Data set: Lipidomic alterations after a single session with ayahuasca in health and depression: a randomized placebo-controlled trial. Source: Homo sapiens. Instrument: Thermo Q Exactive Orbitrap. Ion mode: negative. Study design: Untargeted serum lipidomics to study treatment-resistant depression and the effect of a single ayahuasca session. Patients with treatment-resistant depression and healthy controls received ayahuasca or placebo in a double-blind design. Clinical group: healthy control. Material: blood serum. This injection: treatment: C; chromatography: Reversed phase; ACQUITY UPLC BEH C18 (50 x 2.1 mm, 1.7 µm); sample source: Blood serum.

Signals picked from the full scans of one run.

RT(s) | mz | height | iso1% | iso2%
526 | 141.011 | 3.8e5 | - | -
526 | 698.329 | 2.5e5 | - | -
526 | 541.347 | 2.1e5 | - | -
526 | 141.061 | 2.1e5 | - | -
526 | 509.334 | 2.1e5 | - | -
526 | 375.203 | 1.9e5 | - | -
526 | 116.453 | 1.7e5 | - | -
527 | 542.300 | 4.3e5 | - | -
527 | 913.556 | 4.0e5 | - | -
527 | 548.298 | 3.1e5 | - | -
527 | 366.271 | 2.5e5 | - | -
527 | 745.494 | 2.5e5 | - | -
527 | 466.577 | 2.3e5 | - | -
527 | 217.088 | 2.0e5 | - | -
527 | 125.097 | 2.0e5 | - | -
527 | 271.228 | 1.8e5 | - | -
527 | 157.050 | 1.8e5 | - | -
527 | 173.118 | 1.6e5 | - | -
527 | 203.029 | 1.5e5 | - | -
528 | 731.477 | 3.8e5 | - | -
528 | 495.318 | 2.8e5 | - | -
528 | 336.910 | 1.9e5 | - | -
528 | 566.379 | 1.6e5 | - | -
528 | 159.103 | 1.5e5 | - | -
528 | 314.980 | 1.5e5 | - | -
528 | 345.192 | 1.5e5 | - | -
528 | 563.274 | 4.2e5 | 50 | 75
528 | 156.944 | 2.3e5 | - | -
528 | 116.204 | 2.3e5 | - | -
528 | 180.067 | 1.9e5 | - | -
528 | 187.098 | 1.8e5 | - | -
529 | 840.576 | 3.6e5 | - | -
529 | 793.568 | 3.4e5 | - | -
529 | 172.142 | 3.2e5 | - | -
529 | 313.931 | 2.3e5 | - | -
529 | 345.156 | 2.3e5 | - | -
529 | 699.470 | 2.2e5 | - | -
529 | 300.081 | 2.0e5 | - | -
529 | 393.171 | 1.9e5 | - | -
530 | 264.161 | 2.8e5 | - | -
530 | 517.301 | 2.4e5 | - | -
530 | 241.144 | 2.3e5 | - | -
530 | 581.515 | 1.9e5 | - | -
530 | 387.203 | 1.9e5 | - | -
530 | 585.277 | 1.8e5 | - | -
530 | 465.033 | 4.2e5 | - | -
530 | 365.032 | 2.5e5 | - | -
530 | 294.179 | 2.3e5 | - | -
530 | 522.239 | 2.3e5 | - | -
530 | 389.182 | 2.2e5 | - | -
530 | 431.030 | 1.8e5 | - | -
531 | 691.339 | 3.2e5 | - | -
531 | 414.886 | 2.6e5 | - | -
531 | 466.265 | 2.6e5 | - | -
531 | 318.995 | 1.9e5 | - | -
531 | 551.342 | 1.9e5 | - | -
531 | 778.588 | 1.8e5 | - | -
531 | 264.946 | 1.7e5 | - | -
531 | 255.124 | 1.6e5 | - | -
531 | 356.965 | 1.5e5 | - | -
532 | 525.309 | 4.1e5 | - | -
532 | 693.301 | 3.2e5 | - | -
532 | 592.320 | 2.6e5 | - | -
532 | 146.025 | 2.1e5 | - | -
532 | 854.536 | 2.0e5 | - | -
532 | 276.943 | 2.0e5 | - | -
532 | 123.902 | 1.8e5 | - | -
532 | 209.969 | 1.7e5 | - | -
532 | 383.281 | 1.6e5 | - | -
532 | 196.994 | 1.3e5 | - | -
532 | 285.026 | 2.4e5 | - | -
532 | 370.869 | 2.1e5 | - | -
532 | 545.014 | 1.8e5 | - | -
532 | 363.043 | 1.3e5 | - | -
532 | 327.145 | 1.3e5 | - | -
533 | 519.349 | 3.9e5 | - | -
533 | 931.567 | 2.2e5 | - | -
533 | 642.261 | 1.8e5 | - | -
533 | 267.233 | 1.5e5 | - | -
534 | 629.299 | 2.5e5 | - | -
534 | 215.010 | 2.3e5 | - | -
534 | 665.316 | 2.0e5 | - | -
534 | 234.158 | 1.8e5 | - | -
534 | 112.002 | 1.4e5 | - | -
535 | 431.228 | 2.3e5 | - | -
535 | 141.011 | 3.2e5 | - | -
535 | 400.998 | 2.7e5 | - | -
535 | 694.248 | 2.7e5 | - | -
535 | 637.305 | 2.4e5 | - | -
535 | 274.962 | 2.1e5 | - | -
535 | 457.281 | 1.9e5 | - | -
535 | 227.165 | 1.8e5 | - | -
535 | 245.103 | 1.3e5 | - | -
536 | 681.302 | 2.4e5 | - | -
536 | 441.018 | 2.3e5 | - | -
536 | 243.160 | 2.1e5 | - | -
536 | 155.108 | 1.9e5 | - | -
537 | 228.045 | 3.2e5 | - | -
537 | 510.353 | 2.4e5 | - | -
537 | 408.286 | 2.3e5 | - | -
537 | 118.918 | 1.9e5 | - | -
537 | 369.301 | 1.7e5 | - | -
537 | 180.067 | 1.2e5 | - | -
538 | 302.999 | 2.8e5 | - | -
538 | 508.481 | 2.4e5 | - | -
538 | 216.918 | 2.3e5 | - | -
538 | 118.969 | 1.8e5 | - | -
538 | 361.187 | 1.6e5 | - | -
538 | 125.097 | 1.5e5 | - | -
538 | 116.080 | 1.3e5 | - | -
538 | 433.317 | 2.7e5 | - | -
538 | 215.129 | 2.3e5 | - | -
538 | 747.330 | 1.5e5 | - | -
539 | 377.004 | 3.0e5 | - | -
539 | 173.118 | 1.7e5 | - | -
539 | 141.062 | 1.7e5 | - | -
539 | 551.343 | 1.7e5 | - | -
539 | 201.077 | 1.6e5 | - | -
539 | 401.219 | 1.5e5 | - | -
539 | 194.989 | 1.3e5 | - | -
540 | 465.244 | 3.2e5 | - | -
540 | 148.970 | 1.9e5 | - | -
540 | 387.203 | 1.9e5 | - | -
540 | 199.134 | 1.8e5 | - | -
540 | 887.564 | 3.7e5 | 67 | -
540 | 537.487 | 2.1e5 | - | -
540 | 567.224 | 1.8e5 | - | -
540 | 371.170 | 1.7e5 | - | -
540 | 371.208 | 1.6e5 | - | -
540 | 289.129 | 1.5e5 | - | -
540 | 217.108 | 1.4e5 | - | -
541 | 855.592 | 3.6e5 | - | -
541 | 931.567 | 3.3e5 | - | -
541 | 141.024 | 3.0e5 | - | -
541 | 359.171 | 2.4e5 | - | -
541 | 687.309 | 1.9e5 | - | -
541 | 561.325 | 1.5e5 | - | -
541 | 211.134 | 1.5e5 | - | -
542 | 346.177 | 3.7e5 | - | -
542 | 141.011 | 3.7e5 | - | -
542 | 367.358 | 3.5e5 | - | -
542 | 301.165 | 2.5e5 | - | -
542 | 299.186 | 1.7e5 | - | -
542 | 457.998 | 1.6e5 | - | -
543 | 279.039 | 2.0e5 | - | -
543 | 113.061 | 1.8e5 | - | -
543 | 301.011 | 1.7e5 | - | -
543 | 300.082 | 1.3e5 | - | -
543 | 137.027 | 4.7e5 | - | -
543 | 549.295 | 2.5e5 | - | -
543 | 273.134 | 2.3e5 | - | -
543 | 241.145 | 2.2e5 | - | -
543 | 370.869 | 1.9e5 | - | -
543 | 545.227 | 1.9e5 | - | -
543 | 239.129 | 1.9e5 | - | -
543 | 411.348 | 1.8e5 | - | -
543 | 387.330 | 1.7e5 | - | -
543 | 234.975 | 1.5e5 | - | -
543 | 269.013 | 1.4e5 | - | -
543 | 291.007 | 1.4e5 | - | -
544 | 465.581 | 5.0e5 | - | -
544 | 522.238 | 3.4e5 | - | -
544 | 276.931 | 2.0e5 | - | -
544 | 741.335 | 2.0e5 | - | -
544 | 200.945 | 1.9e5 | - | -
544 | 213.015 | 1.6e5 | - | -
544 | 389.182 | 1.4e5 | - | -
545 | 217.014 | 4.2e5 | - | -
545 | 466.337 | 4.0e5 | - | -
545 | 141.022 | 3.6e5 | - | -
545 | 284.030 | 3.0e5 | - | -
545 | 548.258 | 2.9e5 | - | -
545 | 364.985 | 2.4e5 | - | -
545 | 577.521 | 2.3e5 | - | -
545 | 466.574 | 2.3e5 | - | -
545 | 168.020 | 1.9e5 | - | -
545 | 363.043 | 1.3e5 | - | -
545 | 127.997 | 1.3e5 | - | -
545 | 548.298 | 3.8e5 | - | -
545 | 625.287 | 3.3e5 | - | -
545 | 304.964 | 3.0e5 | - | -
545 | 617.267 | 2.2e5 | - | -
545 | 789.612 | 2.0e5 | - | -
545 | 441.018 | 1.9e5 | - | -
545 | 461.240 | 1.9e5 | - | -
545 | 248.080 | 1.9e5 | - | -
546 | 484.265 | 4.7e5 | - | -
546 | 209.969 | 2.7e5 | - | -
546 | 259.155 | 2.3e5 | - | -
547 | 415.233 | 2.3e5 | - | -
547 | 699.469 | 2.1e5 | - | -
547 | 330.893 | 1.9e5 | - | -
547 | 453.394 | 1.8e5 | - | -
547 | 101.061 | 1.7e5 | - | -
547 | 407.266 | 1.6e5 | - | -
548 | 465.234 | 2.9e5 | 138 | -
548 | 625.235 | 2.3e5 | - | -
548 | 845.609 | 1.4e5 | - | -
548 | 200.174 | 1.4e5 | - | -
548 | 294.179 | 1.3e5 | - | -
548 | 866.582 | 2.9e5 | - | -
548 | 357.192 | 2.3e5 | - | -
548 | 442.980 | 1.9e5 | - | -
548 | 211.134 | 1.6e5 | - | -
549 | 676.292 | 3.6e5 | - | -
549 | 603.306 | 2.5e5 | - | -
549 | 369.301 | 2.1e5 | - | -
549 | 301.166 | 1.9e5 | - | -
549 | 713.296 | 1.8e5 | - | -
549 | 360.017 | 1.8e5 | - | -
549 | 551.343 | 1.8e5 | - | -
549 | 673.348 | 1.7e5 | - | -
549 | 268.901 | 1.7e5 | - | -
549 | 158.989 | 1.4e5 | - | -
550 | 202.029 | 3.2e5 | - | -
550 | 378.059 | 2.1e5 | - | -
550 | 186.113 | 1.7e5 | - | -
550 | 445.243 | 1.7e5 | - | -
550 | 148.970 | 1.6e5 | - | -
550 | 449.099 | 2.0e5 | - | -
550 | 457.998 | 1.8e5 | - | -
550 | 495.317 | 1.7e5 | - | -
550 | 257.103 | 1.6e5 | - | -
551 | 331.140 | 2.4e5 | - | -
551 | 411.348 | 1.5e5 | - | -
551 | 401.182 | 1.4e5 | - | -
551 | 199.134 | 1.4e5 | - | -
552 | 579.535 | 3.1e5 | - | -
552 | 637.306 | 3.0e5 | 44 | -
552 | 803.262 | 2.2e5 | - | -
552 | 112.982 | 2.0e5 | - | -
552 | 271.228 | 1.8e5 | - | -
552 | 315.181 | 1.3e5 | - | -
553 | 217.014 | 4.1e5 | - | -
553 | 217.108 | 2.3e5 | - | -
553 | 517.279 | 1.9e5 | - | -
553 | 345.228 | 1.4e5 | - | -
553 | 778.587 | 2.2e5 | - | -
553 | 715.287 | 2.2e5 | - | -
553 | 826.596 | 2.1e5 | - | -
553 | 293.891 | 2.1e5 | - | -
553 | 788.601 | 1.8e5 | - | -
553 | 802.264 | 1.8e5 | - | -
554 | 684.597 | 2.5e5 | - | -
554 | 364.985 | 2.4e5 | - | -
554 | 588.306 | 2.2e5 | - | -
555 | 253.217 | 2.6e5 | - | -
555 | 299.150 | 2.4e5 | - | -
555 | 687.309 | 2.3e5 | - | -
555 | 224.993 | 2.3e5 | - | -
555 | 378.985 | 2.2e5 | - | -
555 | 565.268 | 2.1e5 | - | -
555 | 433.317 | 1.7e5 | - | -
555 | 113.061 | 1.4e5 | - | -
555 | 465.572 | 3.8e5 | - | -
555 | 870.622 | 2.9e5 | - | -
555 | 767.286 | 1.8e5 | - | -
555 | 298.247 | 1.4e5 | - | -
555 | 317.197 | 1.4e5 | - | -
556 | 216.919 | 2.0e5 | - | -
556 | 243.160 | 1.7e5 | - | -
556 | 197.309 | 1.2e5 | - | -
557 | 548.298 | 2.2e5 | - | -
557 | 844.606 | 2.1e5 | - | -
557 | 617.268 | 2.0e5 | - | -
557 | 509.316 | 1.6e5 | - | -
557 | 793.568 | 1.3e5 | - | -
558 | 497.315 | 4.5e5 | - | -
558 | 345.155 | 2.2e5 | - | -
558 | 816.575 | 2.1e5 | - | -
558 | 593.317 | 1.5e5 | - | -
558 | 137.027 | 4.3e5 | - | -
558 | 173.082 | 2.0e5 | - | -
558 | 642.263 | 1.7e5 | - | -
558 | 168.030 | 1.6e5 | - | -
558 | 199.134 | 1.4e5 | - | -
559 | 639.568 | 4.8e5 | 55 | -
559 | 615.523 | 2.0e5 | - | -
559 | 180.067 | 1.9e5 | - | -
559 | 283.192 | 1.7e5 | - | -
559 | 363.043 | 1.4e5 | - | -
559 | 270.252 | 1.4e5 | - | -
559 | 407.264 | 1.4e5 | - | -
559 | 148.970 | 1.3e5 | - | -
559 | 187.134 | 1.3e5 | - | -
559 | 446.261 | 1.2e5 | - | -
559 | 226.145 | 1.2e5 | - | -
560 | 586.334 | 3.2e5 | - | -
560 | 471.291 | 2.9e5 | - | -
560 | 123.902 | 2.3e5 | - | -
560 | 280.974 | 2.2e5 | - | -
560 | 731.478 | 1.9e5 | - | -
560 | 633.326 | 1.8e5 | - | -
560 | 691.561 | 1.7e5 | - | -
560 | 651.246 | 1.3e5 | - | -
560 | 716.287 | 1.3e5 | - | -
560 | 213.113 | 1.1e5 | - | -
561 | 298.156 | 3.3e5 | - | -
561 | 787.597 | 2.8e5 | - | -
561 | 748.332 | 2.7e5 | - | -
561 | 135.045 | 2.5e5 | - | -
561 | 532.982 | 2.2e5 | - | -
561 | 203.991 | 2.2e5 | - | -
561 | 375.203 | 1.8e5 | - | -
561 | 259.155 | 1.8e5 | - | -
561 | 287.114 | 1.0e5 | - | -
561 | 775.613 | 4.9e5 | - | -
561 | 202.029 | 3.3e5 | - | -
561 | 159.976 | 2.1e5 | - | -
561 | 217.088 | 2.1e5 | - | -
561 | 369.301 | 2.0e5 | - | -
561 | 647.511 | 1.9e5 | - | -
561 | 359.085 | 1.9e5 | - | -
561 | 279.039 | 1.7e5 | - | -
561 | 413.221 | 1.7e5 | - | -
561 | 549.295 | 1.7e5 | - | -
561 | 486.311 | 1.6e5 | - | -
561 | 741.334 | 1.5e5 | - | -
561 | 690.365 | 1.3e5 | - | -
562 | 203.030 | 2.5e5 | - | -
562 | 125.097 | 1.5e5 | - | -
562 | 200.174 | 1.4e5 | - | -
562 | 633.495 | 1.2e5 | - | -
563 | 227.129 | 1.5e5 | - | -
563 | 285.271 | 1.2e5 | - | -
563 | 892.608 | 4.7e5 | - | -
563 | 390.914 | 2.0e5 | - | -
563 | 393.171 | 1.7e5 | - | -
563 | 343.176 | 1.5e5 | - | -
563 | 411.348 | 1.2e5 | - | -
564 | 126.905 | 1.8e5 | - | -
564 | 526.331 | 1.8e5 | - | -
564 | 389.182 | 1.8e5 | - | -
564 | 215.129 | 1.5e5 | - | -
564 | 347.171 | 1.2e5 | - | -
565 | 285.207 | 1.8e5 | - | -
565 | 333.155 | 1.5e5 | - | -
565 | 669.259 | 1.4e5 | - | -
565 | 336.952 | 1.4e5 | - | -
566 | 441.018 | 2.4e5 | - | -
566 | 300.263 | 2.1e5 | - | -
566 | 327.254 | 2.0e5 | - | -
566 | 496.340 | 1.9e5 | - | -
566 | 257.103 | 1.8e5 | - | -
566 | 327.145 | 1.6e5 | - | -
566 | 245.997 | 1.5e5 | - | -
566 | 479.374 | 2.0e5 | - | -
566 | 301.166 | 1.6e5 | - | -
566 | 597.218 | 1.5e5 | - | -
566 | 516.935 | 1.4e5 | - | -
566 | 112.002 | 1.3e5 | - | -
567 | 686.569 | 1.5e5 | - | -
567 | 245.103 | 1.2e5 | - | -
567 | 415.197 | 1.1e5 | - | -
568 | 227.165 | 2.1e5 | - | -
568 | 227.129 | 2.1e5 | - | -
568 | 216.917 | 2.0e5 | - | -
568 | 234.158 | 1.9e5 | - | -
568 | 743.294 | 1.7e5 | - | -
568 | 665.583 | 2.0e5 | - | -
568 | 216.989 | 1.9e5 | - | -
568 | 840.575 | 1.9e5 | - | -
568 | 684.598 | 1.7e5 | - | -
568 | 182.989 | 1.6e5 | - | -
568 | 475.254 | 1.6e5 | - | -
568 | 301.078 | 1.3e5 | - | -
568 | 149.009 | 1.0e5 | - | -
569 | 354.014 | 2.4e5 | - | -
569 | 463.328 | 2.3e5 | - | -
569 | 715.287 | 2.2e5 | - | -
569 | 301.011 | 1.8e5 | - | -
569 | 403.197 | 1.7e5 | - | -
569 | 403.234 | 1.6e5 | - | -
569 | 871.626 | 1.3e5 | - | -
569 | 469.263 | 1.1e5 | - | -
569 | 630.341 | 1.1e5 | - | -
569 | 403.270 | 1.1e5 | - | -
570 | 137.027 | 4.0e5 | - | -
570 | 547.296 | 2.8e5 | - | -
570 | 893.611 | 2.6e5 | - | -
570 | 294.179 | 1.6e5 | - | -
570 | 356.965 | 1.3e5 | - | -
571 | 217.013 | 4.1e5 | - | -
571 | 141.022 | 3.1e5 | - | -
571 | 199.134 | 1.5e5 | - | -
571 | 155.108 | 1.2e5 | - | -
571 | 417.250 | 1.1e5 | - | -
571 | 495.344 | 2.8e5 | - | -
571 | 597.349 | 2.0e5 | - | -
571 | 457.999 | 1.7e5 | - | -
571 | 213.015 | 1.7e5 | - | -
571 | 113.061 | 1.6e5 | - | -
571 | 434.861 | 1.5e5 | - | -
571 | 146.969 | 1.5e5 | - | -
571 | 642.263 | 1.4e5 | - | -
571 | 173.045 | 1.3e5 | - | -
571 | 742.298 | 1.3e5 | - | -
571 | 127.040 | 9.8e4 | - | -
572 | 123.902 | 1.9e5 | - | -
572 | 371.208 | 1.2e5 | - | -
